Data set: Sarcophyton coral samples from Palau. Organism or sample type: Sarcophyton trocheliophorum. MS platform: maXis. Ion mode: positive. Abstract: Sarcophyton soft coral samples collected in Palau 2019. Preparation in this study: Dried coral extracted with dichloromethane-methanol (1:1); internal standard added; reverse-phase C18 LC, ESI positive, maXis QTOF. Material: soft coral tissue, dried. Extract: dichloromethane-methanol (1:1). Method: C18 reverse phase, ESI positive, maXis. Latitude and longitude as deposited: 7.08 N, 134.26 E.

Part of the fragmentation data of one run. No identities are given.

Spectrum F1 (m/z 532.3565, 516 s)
<pre>
532.3555	100%
529.4158	1%
262.2372	1%
285.2345	1%
171.0993	1%
275.1113	1%
145.0842	1%
90.9507	1%
159.0925	1%
251.1515	1%
309.2287	1%
299.2243	1%
529.2235	1%
119.0584	1%
</pre>

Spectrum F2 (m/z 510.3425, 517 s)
<pre>
510.3425	100%
508.5765	2%
419.2180	1%
89.0323	1%
151.0925	1%
482.2697	1%
283.2559	1%
507.3284	1%
256.2499	1%
507.4411	1%
163.0507	1%
184.0559	1%
183.0987	1%
166.0687	1%
184.8682	1%
244.8330	1%
295.1003	1%
507.3706	1%
508.4875	1%
144.0582	1%
</pre>

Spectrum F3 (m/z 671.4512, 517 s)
<pre>
671.4512	100%
355.1778	22%
611.4279	13%
546.5228	12%
262.2387	9%
528.5137	8%
612.4315	7%
356.1820	7%
415.2031	6%
548.5383	5%
530.5257	4%
547.5287	4%
529.5162	4%
373.1905	4%
264.2539	3%
549.5414	2%
315.1833	2%
416.2077	2%
357.1886	2%
341.1996	2%
147.9911	2%
362.3320	2%
</pre>

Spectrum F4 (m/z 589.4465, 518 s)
<pre>
587.5475	100%
315.1849	75%
213.1101	69%
231.1221	57%
297.1735	56%
279.1611	28%
185.1147	25%
197.0768	24%
316.1875	23%
185.0750	21%
187.0921	21%
195.0984	21%
171.0951	20%
169.0801	20%
189.1075	20%
253.1456	19%
333.1957	19%
587.4258	17%
155.0636	15%
91.0248	15%
587.2233	15%
147.0562	14%
</pre>

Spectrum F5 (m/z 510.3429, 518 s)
<pre>
510.3426	100%
508.5898	4%
133.0616	3%
256.2527	3%
123.0560	2%
158.9426	2%
197.1159	2%
184.8736	2%
283.0861	1%
340.1953	1%
390.7968	1%
</pre>

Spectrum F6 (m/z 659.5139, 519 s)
<pre>
534.4855	100%
516.4741	95%
262.2397	77%
535.4893	43%
517.4796	39%
296.2467	27%
263.2432	18%
536.4920	8%
498.4620	8%
657.4230	8%
486.4649	8%
341.2005	7%
350.2947	7%
292.2505	6%
297.2507	5%
518.4847	5%
278.2335	4%
245.2134	4%
126.0065	4%
121.0756	4%
641.5019	4%
371.1748	4%
</pre>

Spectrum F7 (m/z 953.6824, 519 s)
<pre>
953.6823	100%
357.1940	3%
390.0288	3%
951.6142	2%
939.5611	2%
184.0554	2%
515.2649	2%
321.1694	2%
950.6361	2%
341.2001	2%
119.0599	2%
440.2141	2%
817.4917	2%
534.4930	1%
520.5154	1%
565.5483	1%
759.5386	1%
949.6995	1%
951.6732	1%
177.0836	1%
342.3446	1%
244.1633	1%
</pre>

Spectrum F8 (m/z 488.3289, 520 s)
<pre>
488.3284	100%
133.0696	7%
184.8670	5%
123.0924	4%
325.1989	4%
486.3464	4%
101.0431	4%
486.4193	4%
284.7956	4%
</pre>

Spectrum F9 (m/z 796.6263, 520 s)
<pre>
184.0543	100%
793.4893	54%
794.4929	31%
517.2751	11%
796.6215	7%
185.0571	6%
104.0797	4%
518.2775	3%
793.6556	2%
</pre>

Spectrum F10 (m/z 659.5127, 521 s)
<pre>
534.4856	100%
516.4747	87%
262.2397	69%
535.4886	36%
517.4764	34%
296.2470	19%
263.2431	15%
486.4606	8%
657.4240	8%
536.4922	7%
498.4595	6%
292.2523	6%
350.2979	6%
341.1984	6%
245.2104	6%
278.2339	5%
274.2379	5%
126.0060	5%
518.4833	5%
297.2508	4%
280.2509	4%
487.4638	4%
</pre>

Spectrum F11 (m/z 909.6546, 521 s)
<pre>
909.6542	100%
572.5039	8%
554.4875	7%
257.2129	7%
851.5585	6%
394.3205	5%
390.0268	4%
280.2523	4%
376.3134	3%
906.7636	3%
793.4731	3%
734.5573	2%
907.8121	2%
132.0788	2%
207.9797	2%
892.6213	2%
852.5654	2%
685.6078	2%
907.5913	2%
907.5391	2%
292.2511	2%
275.2192	2%
</pre>

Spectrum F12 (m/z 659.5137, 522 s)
<pre>
534.4854	100%
516.4741	94%
262.2393	73%
657.4347	55%
535.4903	34%
517.4794	27%
296.2461	22%
263.2433	15%
486.4635	11%
369.1950	11%
536.4915	8%
498.4649	8%
292.2510	7%
518.4828	6%
341.2000	6%
245.2115	6%
350.2981	5%
641.5048	5%
297.2512	5%
126.0062	4%
278.2322	4%
355.1780	4%
</pre>

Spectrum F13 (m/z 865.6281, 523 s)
<pre>
865.6278	100%
685.6125	13%
184.0543	11%
862.6078	7%
338.3346	5%
466.3181	4%
848.6689	4%
849.6628	3%
314.0926	3%
305.9683	3%
863.5634	3%
207.9792	3%
861.6150	2%
863.6215	2%
483.3550	2%
104.0801	2%
684.5992	2%
472.3701	2%
682.5939	2%
681.5683	2%
667.5868	2%
433.3241	2%
</pre>

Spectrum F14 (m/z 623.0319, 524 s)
<pre>
623.0314	100%
540.0036	90%
477.9861	31%
558.0142	27%
393.9625	19%
475.9911	18%
455.9827	15%
415.9655	14%
413.9698	12%
541.0076	10%
331.9433	9%
351.9503	9%
289.9321	6%
353.9476	5%
457.9794	5%
297.1940	4%
559.0219	4%
</pre>

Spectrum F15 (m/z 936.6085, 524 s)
<pre>
936.6080	100%
566.5451	2%
793.5048	1%
794.4980	1%
934.5719	1%
767.4700	1%
681.5798	1%
518.4910	1%
934.8456	1%
567.5433	1%
879.5956	1%
184.0536	1%
743.4777	1%
473.2896	1%
768.4882	1%
934.7139	1%
</pre>

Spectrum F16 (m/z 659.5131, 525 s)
<pre>
534.4854	100%
516.4747	88%
262.2391	72%
535.4886	40%
517.4800	38%
657.4329	29%
296.2474	18%
263.2419	17%
486.4641	10%
536.4926	9%
292.2523	8%
341.2001	8%
498.4637	8%
350.2988	7%
245.2109	7%
369.1962	6%
487.4701	5%
126.0062	5%
297.2496	4%
355.1751	4%
274.2394	4%
641.5012	4%
</pre>

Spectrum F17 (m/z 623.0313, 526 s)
<pre>
623.0320	100%
540.0031	89%
477.9857	31%
558.0148	26%
475.9883	19%
393.9640	19%
455.9812	17%
415.9662	12%
541.0051	10%
331.9446	10%
413.9711	10%
351.9523	7%
457.9792	7%
289.9312	6%
478.9853	5%
353.9471	5%
373.9558	4%
290.9137	4%
</pre>

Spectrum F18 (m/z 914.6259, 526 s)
<pre>
257.2129	100%
280.2507	98%
554.4898	90%
572.5021	77%
104.0794	68%
911.7144	66%
510.3886	61%
910.7194	56%
274.2424	53%
376.3112	48%
555.4950	46%
394.3228	46%
275.2249	41%
573.5045	39%
896.6156	37%
536.4828	33%
184.0531	31%
179.1574	30%
912.7351	30%
911.5645	29%
258.2165	28%
734.5579	27%
</pre>

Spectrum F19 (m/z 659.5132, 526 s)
<pre>
534.4858	100%
516.4744	82%
262.2394	73%
535.4869	38%
517.4763	35%
296.2465	19%
657.4341	16%
263.2421	15%
486.4607	10%
350.2969	8%
498.4649	8%
536.4926	7%
245.2127	7%
341.1985	6%
355.1763	6%
343.2147	5%
357.1934	5%
95.0559	4%
518.4807	4%
292.2525	4%
274.2407	4%
126.0067	4%
</pre>

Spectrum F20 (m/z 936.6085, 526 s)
<pre>
936.6088	100%
566.5488	12%
879.5904	11%
518.4897	9%
567.5560	7%
934.6083	7%
920.6019	6%
933.6327	6%
681.5810	5%
568.5602	5%
629.2460	4%
300.2751	4%
595.4297	4%
207.9804	4%
933.5417	4%
321.3071	4%
874.5499	4%
933.7382	3%
880.5791	3%
661.2283	3%
133.0722	3%
105.0462	3%
</pre>

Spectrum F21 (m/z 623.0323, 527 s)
<pre>
623.0320	100%
540.0043	86%
477.9851	30%
558.0151	29%
393.9629	20%
455.9825	17%
475.9885	17%
415.9669	12%
413.9707	11%
331.9436	10%
541.0066	8%
289.9315	5%
351.9526	5%
457.9814	5%
333.9409	4%
478.9814	4%
373.9554	4%
353.9480	4%
84.9990	4%
395.9603	4%
204.9563	4%
287.9370	4%
</pre>

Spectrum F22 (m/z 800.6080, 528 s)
<pre>
184.0541	100%
800.6078	79%
185.0580	13%
104.0803	11%
797.6279	7%
132.0777	5%
186.0569	3%
796.6201	2%
798.6608	2%
</pre>

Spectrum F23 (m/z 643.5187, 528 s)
<pre>
500.4796	100%
518.4905	99%
262.2397	90%
501.4821	50%
520.5059	49%
502.4937	47%
519.4929	44%
280.2505	43%
264.2542	37%
522.5227	23%
641.4179	21%
263.2404	19%
503.4984	14%
640.5121	14%
387.1745	11%
521.5085	10%
327.1454	9%
625.5081	9%
325.2018	8%
343.2157	7%
341.2033	7%
95.0554	6%
</pre>

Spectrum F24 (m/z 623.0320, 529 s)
<pre>
623.0312	100%
540.0038	80%
477.9859	33%
558.0148	29%
475.9886	18%
393.9641	17%
455.9831	14%
415.9668	12%
541.0078	11%
413.9710	10%
331.9442	9%
351.9514	7%
289.9318	6%
457.9770	5%
333.9396	4%
290.9156	4%
269.9245	4%
353.9489	4%
329.9494	4%
478.9849	4%
</pre>

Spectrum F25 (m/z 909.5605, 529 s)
<pre>
909.5606	100%
659.3619	5%
653.3150	3%
660.3651	2%
747.5072	1%
313.2594	1%
654.3179	1%
661.3690	1%
748.5029	1%
</pre>

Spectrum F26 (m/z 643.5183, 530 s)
<pre>
500.4790	100%
518.4907	99%
262.2393	65%
501.4810	46%
502.4934	41%
519.4932	38%
520.5067	36%
280.2509	34%
264.2541	27%
641.4228	25%
522.5225	17%
263.2414	16%
325.2025	12%
521.5119	11%
503.4984	10%
341.2005	8%
625.5090	6%
119.0602	6%
256.2513	6%
640.5074	6%
339.1854	6%
281.2581	6%
</pre>

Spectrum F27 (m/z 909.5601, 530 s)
<pre>
909.5602	100%
659.3644	7%
653.3151	3%
660.3705	2%
747.5057	1%
654.3224	1%
313.2623	1%
748.5073	1%
497.3065	1%
661.3695	1%
</pre>

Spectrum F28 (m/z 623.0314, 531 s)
<pre>
623.0319	100%
540.0039	95%
477.9842	36%
558.0149	28%
455.9823	19%
475.9897	19%
393.9633	18%
415.9673	12%
413.9712	12%
331.9425	10%
541.0085	9%
351.9513	7%
353.9460	6%
289.9320	6%
457.9782	5%
269.9238	4%
391.9691	4%
</pre>

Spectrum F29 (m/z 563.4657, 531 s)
<pre>
313.2631	100%
215.1638	23%
314.2659	21%
307.2148	19%
233.1718	16%
135.0938	14%
149.1102	10%
282.2686	9%
310.2986	7%
239.2211	7%
257.2337	6%
308.2177	5%
109.0748	5%
121.0762	5%
159.0960	5%
205.1772	5%
147.0925	5%
173.1123	4%
145.0792	4%
123.0930	4%
234.1777	4%
81.0398	4%
</pre>

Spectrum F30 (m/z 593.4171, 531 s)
<pre>
491.3091	100%
492.3138	37%
593.4181	19%
575.4010	13%
205.0657	11%
307.1751	9%
463.3141	7%
309.2066	7%
339.1816	7%
493.3148	6%
461.3002	5%
576.4113	5%
159.0948	4%
341.1978	4%
310.2099	4%
289.1640	4%
109.0741	4%
93.0415	4%
464.3113	3%
308.1922	3%
161.1137	3%
105.0418	3%
</pre>

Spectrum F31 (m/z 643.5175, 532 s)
<pre>
518.4899	100%
500.4793	89%
262.2395	71%
501.4827	40%
519.4936	36%
280.2507	26%
502.4925	20%
520.5040	17%
263.2430	13%
264.2544	11%
522.5237	8%
641.4252	6%
256.2478	5%
119.0612	5%
625.5017	5%
503.4972	5%
334.2990	5%
643.5151	5%
281.2542	5%
521.5050	4%
245.2121	4%
341.1961	4%
</pre>

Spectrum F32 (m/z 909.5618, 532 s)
<pre>
909.5614	100%
659.3608	7%
851.5541	4%
390.0266	3%
653.3134	3%
259.1581	3%
660.3624	2%
906.7717	2%
892.6282	2%
132.0785	2%
313.2645	2%
907.7719	2%
184.0525	2%
907.6334	2%
654.3132	2%
769.4910	1%
313.1685	1%
207.9794	1%
104.0781	1%
518.4873	1%
177.1083	1%
179.1243	1%
</pre>

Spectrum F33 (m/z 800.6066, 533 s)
<pre>
800.6070	100%
184.0541	98%
104.0797	17%
185.0578	11%
132.0771	11%
798.6332	8%
333.2324	7%
797.6311	5%
124.9762	3%
798.5425	2%
186.0574	2%
86.0661	2%
</pre>

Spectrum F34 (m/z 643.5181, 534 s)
<pre>
518.4903	100%
500.4795	99%
262.2395	65%
519.4942	38%
501.4827	37%
280.2510	25%
263.2432	14%
502.4891	10%
520.4996	9%
625.5080	5%
281.2548	5%
334.3005	4%
245.2110	4%
264.2528	4%
256.2492	3%
133.0776	3%
119.0607	3%
126.0070	3%
95.0575	2%
81.0401	2%
</pre>

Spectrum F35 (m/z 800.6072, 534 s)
<pre>
800.6074	100%
184.0540	93%
104.0797	16%
185.0567	11%
132.0766	7%
333.2329	7%
797.6284	6%
798.6334	5%
798.5333	3%
124.9742	2%
</pre>

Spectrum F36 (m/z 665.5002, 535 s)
<pre>
665.4996	100%
540.4720	91%
558.4839	87%
147.9907	83%
559.4866	34%
541.4764	34%
129.9787	17%
538.5156	14%
329.1043	12%
560.4855	9%
389.1252	8%
357.0990	8%
542.4812	7%
663.4495	5%
539.5204	4%
283.0989	4%
330.1044	4%
500.4763	3%
622.0335	3%
358.1009	2%
359.2095	2%
311.0935	2%
</pre>

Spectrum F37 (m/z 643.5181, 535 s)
<pre>
500.4793	100%
518.4902	97%
262.2395	67%
519.4934	39%
501.4825	38%
280.2514	24%
263.2425	14%
520.4996	7%
502.4872	7%
281.2546	5%
334.3002	4%
625.5068	4%
256.2502	4%
245.2113	4%
95.0572	3%
133.0777	3%
119.0601	3%
126.0071	3%
109.0743	2%
97.0736	2%
</pre>

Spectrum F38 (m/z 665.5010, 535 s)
<pre>
665.5010	100%
558.4847	93%
147.9911	86%
540.4733	86%
559.4874	36%
541.4758	31%
329.1035	17%
129.9784	15%
389.1262	14%
357.1017	13%
538.5175	9%
560.4923	9%
542.4838	8%
500.4786	4%
330.1055	3%
148.9946	3%
359.2119	3%
327.2196	3%
647.4884	3%
390.1291	3%
300.2790	3%
622.0313	2%
</pre>

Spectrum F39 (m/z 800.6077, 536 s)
<pre>
800.6072	100%
184.0543	96%
104.0798	19%
185.0576	11%
132.0784	10%
797.6293	7%
798.6309	6%
124.9741	3%
178.0865	2%
796.6309	2%
798.5258	2%
</pre>

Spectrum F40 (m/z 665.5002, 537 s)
<pre>
665.4995	100%
558.4838	92%
147.9911	85%
540.4723	84%
559.4879	33%
541.4763	31%
129.9787	12%
560.4869	7%
538.5180	6%
542.4831	6%
539.5235	3%
500.4760	3%
329.1062	2%
300.2763	2%
148.9928	2%
262.2423	2%
647.4904	2%
518.4872	2%
663.4652	2%
622.0344	2%
101.9453	2%
</pre>

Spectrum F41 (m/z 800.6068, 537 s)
<pre>
800.6099	100%
184.0541	96%
104.0797	17%
132.0772	12%
185.0575	11%
797.6263	7%
798.6435	6%
178.0864	2%
</pre>

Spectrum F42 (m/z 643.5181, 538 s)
<pre>
500.4794	100%
518.4904	95%
262.2394	71%
501.4826	38%
519.4937	36%
280.2509	27%
263.2426	15%
502.4862	8%
520.4974	7%
281.2544	6%
334.3007	4%
256.2497	4%
625.5057	4%
245.2120	4%
95.0572	4%
133.0773	3%
119.0601	3%
109.0748	3%
126.0069	2%
97.0736	2%
</pre>

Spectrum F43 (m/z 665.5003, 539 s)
<pre>
665.5006	100%
558.4842	95%
147.9911	84%
540.4727	83%
559.4874	32%
541.4760	32%
129.9784	17%
538.5153	9%
560.4945	8%
542.4797	5%
539.5236	4%
101.9445	3%
663.4623	3%
500.4810	3%
166.0035	2%
327.2168	2%
280.2539	2%
518.4883	2%
647.4908	2%
</pre>

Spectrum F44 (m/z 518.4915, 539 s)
<pre>
500.4791	100%
280.2504	51%
518.4895	48%
501.4814	38%
262.2398	25%
119.0617	7%
334.3027	6%
502.4900	6%
281.2521	6%
123.0910	6%
79.0238	6%
256.2491	6%
93.0407	5%
109.0760	3%
147.0941	3%
95.0576	3%
121.0773	3%
515.3443	3%
515.4391	3%
135.0939	3%
263.2449	3%
515.3807	3%
</pre>

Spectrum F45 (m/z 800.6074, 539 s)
<pre>
184.0543	100%
800.6064	95%
104.0798	14%
185.0570	10%
132.0777	9%
798.6368	5%
797.6360	5%
687.4790	2%
</pre>

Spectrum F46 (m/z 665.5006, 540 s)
<pre>
147.9910	100%
558.4847	93%
665.5006	89%
540.4733	84%
559.4880	39%
541.4752	31%
129.9790	20%
560.4924	7%
538.5139	6%
542.4776	4%
539.5190	4%
101.9439	3%
500.4761	3%
300.2791	3%
518.4888	2%
663.4711	2%
148.9929	2%
647.4927	2%
</pre>

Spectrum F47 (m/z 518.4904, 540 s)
<pre>
500.4819	100%
518.4894	53%
280.2516	52%
501.4816	44%
262.2381	18%
281.2525	14%
95.0579	12%
334.3068	10%
335.3005	9%
502.5069	7%
119.0622	7%
133.0759	6%
147.0952	6%
97.0748	5%
109.0749	5%
91.0230	5%
121.0754	5%
97.0364	5%
516.4135	5%
245.2097	5%
256.2513	4%
94.0367	4%
</pre>

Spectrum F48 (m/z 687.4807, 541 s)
<pre>
687.4819	100%
169.9745	16%
627.4404	13%
628.4434	8%
625.4417	6%
684.4533	4%
341.2007	4%
685.4377	4%
684.6053	4%
369.1947	4%
518.4957	3%
401.2250	2%
370.1982	2%
147.0942	2%
519.4948	2%
432.2510	2%
151.9626	2%
355.1788	2%
626.4394	2%
356.2199	2%
685.6124	2%
629.4494	1%
</pre>

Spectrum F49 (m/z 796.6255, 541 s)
<pre>
184.0540	100%
185.0573	7%
796.6259	7%
104.0803	6%
736.5410	3%
794.6068	3%
794.6638	2%
737.5406	2%
793.6530	2%
124.9742	2%
</pre>

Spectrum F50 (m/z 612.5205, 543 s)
<pre>
612.5198	100%
297.1953	25%
84.9992	12%
195.1575	8%
177.1438	7%
610.5029	5%
355.1792	5%
144.0782	4%
298.1984	4%
239.2235	4%
357.1951	4%
109.0752	3%
356.2735	3%
295.1799	3%
359.2149	3%
610.4417	3%
257.2337	3%
95.0586	3%
135.0923	3%
151.1273	2%
609.4412	2%
171.0454	2%
</pre>

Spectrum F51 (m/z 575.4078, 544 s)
<pre>
575.4047	100%
289.1661	47%
573.4980	9%
290.1692	7%
573.4292	5%
573.3872	5%
213.1457	5%
291.1780	5%
157.0794	5%
171.0943	5%
135.0968	4%
81.0398	4%
93.0406	4%
121.0756	4%
211.1303	3%
325.2033	3%
119.0579	3%
199.1301	3%
185.1122	3%
159.0943	3%
299.1853	3%
531.3647	3%
</pre>

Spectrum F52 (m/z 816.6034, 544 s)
<pre>
816.6022	100%
798.5901	29%
104.0800	17%
799.5937	15%
184.0543	12%
132.0783	8%
814.6149	6%
759.5391	6%
687.4869	5%
800.5963	5%
760.5358	4%
745.4859	3%
688.4811	2%
146.9576	2%
86.0663	2%
761.5383	2%
746.5000	2%
361.2642	2%
185.0580	2%
105.0828	2%
613.5560	2%
262.2366	1%
</pre>

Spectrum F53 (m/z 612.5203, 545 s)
<pre>
612.5195	100%
297.1954	22%
84.9990	15%
195.1556	9%
177.1433	7%
298.1976	4%
257.2340	4%
144.0797	4%
610.5046	3%
239.2225	2%
356.2744	2%
295.1790	2%
355.1839	2%
111.0910	2%
357.1958	2%
81.0397	2%
97.0737	1%
610.4193	1%
595.4304	1%
359.2170	1%
609.6757	1%
609.4108	1%
</pre>

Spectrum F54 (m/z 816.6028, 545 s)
<pre>
816.6021	100%
798.5936	23%
104.0798	14%
799.5911	11%
184.0539	8%
132.0780	7%
687.4761	5%
814.6137	4%
759.5375	4%
745.4836	4%
688.4810	3%
814.5585	3%
635.5319	3%
760.5439	2%
636.5310	2%
800.5895	2%
146.9585	2%
813.6261	2%
128.1181	1%
761.5532	1%
814.7020	1%
746.4972	1%
</pre>

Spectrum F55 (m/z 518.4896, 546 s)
<pre>
500.4804	100%
280.2507	60%
518.4913	41%
501.4805	38%
262.2429	19%
334.3045	10%
281.2569	9%
83.0554	8%
81.0386	8%
79.0281	7%
515.3578	7%
107.0617	7%
133.0779	5%
256.2483	5%
111.0901	5%
105.0422	5%
109.0750	5%
246.0985	5%
137.1077	4%
191.0824	4%
501.3836	4%
516.2776	4%
</pre>

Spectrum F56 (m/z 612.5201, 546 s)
<pre>
612.5196	100%
297.1946	27%
84.9990	18%
195.1569	7%
177.1443	6%
298.1973	5%
144.0780	4%
257.2328	4%
239.2212	4%
356.2747	3%
609.4387	2%
610.5087	2%
323.1891	2%
325.2044	2%
86.0019	2%
359.2141	2%
355.1801	2%
341.1980	2%
97.0729	1%
121.0751	1%
111.0904	1%
609.6741	1%
</pre>

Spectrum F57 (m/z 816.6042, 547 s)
<pre>
816.6031	100%
798.5926	30%
799.5986	21%
104.0803	21%
184.0542	18%
759.5297	7%
814.6259	6%
132.0781	6%
800.6096	5%
745.4907	5%
760.5455	5%
687.4800	4%
813.6401	4%
746.4922	4%
146.9591	3%
757.5186	3%
178.0875	3%
801.5986	3%
357.1971	2%
86.0686	2%
761.5560	2%
813.5540	2%
</pre>

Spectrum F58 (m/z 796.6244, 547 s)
<pre>
184.0541	100%
185.0572	6%
104.0799	6%
796.6277	5%
794.6080	5%
793.6672	2%
</pre>

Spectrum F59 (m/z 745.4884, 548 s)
<pre>
184.0541	100%
745.4880	85%
493.2740	16%
185.0582	6%
687.4809	5%
494.2765	4%
743.6127	3%
518.4915	2%
500.4795	2%
688.4809	2%
</pre>

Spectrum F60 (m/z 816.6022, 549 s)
<pre>
816.6016	100%
798.5942	27%
104.0797	24%
799.5981	12%
132.0780	10%
184.0540	10%
759.5328	8%
814.6187	6%
800.5972	5%
745.4862	5%
813.6476	4%
687.4886	3%
688.4857	3%
146.9603	2%
133.0790	2%
760.5403	2%
813.5305	2%
801.6177	2%
159.0947	2%
635.5303	2%
757.5181	2%
746.4865	2%
</pre>

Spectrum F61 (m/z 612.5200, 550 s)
<pre>
612.5198	100%
297.1942	21%
84.9992	15%
195.1560	7%
298.1982	6%
177.1444	4%
239.2205	4%
257.2345	4%
144.0794	3%
323.1875	3%
609.4380	2%
356.2708	2%
95.0569	2%
97.0733	2%
123.0923	2%
610.4329	1%
324.1899	1%
121.0769	1%
125.0719	1%
593.4146	1%
357.1969	1%
83.0565	1%
</pre>

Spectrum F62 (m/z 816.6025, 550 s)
<pre>
816.6031	100%
798.5961	30%
799.5972	17%
104.0798	16%
184.0527	10%
814.5848	10%
132.0778	9%
759.5323	6%
687.4878	5%
800.5967	4%
757.5201	3%
146.9577	3%
178.0892	2%
613.5573	2%
760.5424	2%
472.3560	2%
636.5200	2%
813.6841	2%
688.4760	2%
147.0923	2%
813.5162	2%
105.0849	2%
</pre>

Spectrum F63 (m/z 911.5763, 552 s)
<pre>
911.5748	100%
515.2570	9%
659.3598	7%
104.0798	4%
745.4871	4%
909.5768	3%
746.4968	3%
639.2787	3%
579.2524	3%
687.4833	3%
207.9818	3%
749.5154	2%
885.5639	2%
851.5693	2%
184.0546	2%
617.2625	2%
518.4860	2%
750.5264	2%
419.2444	2%
660.3695	2%
909.5238	2%
655.3320	2%
</pre>
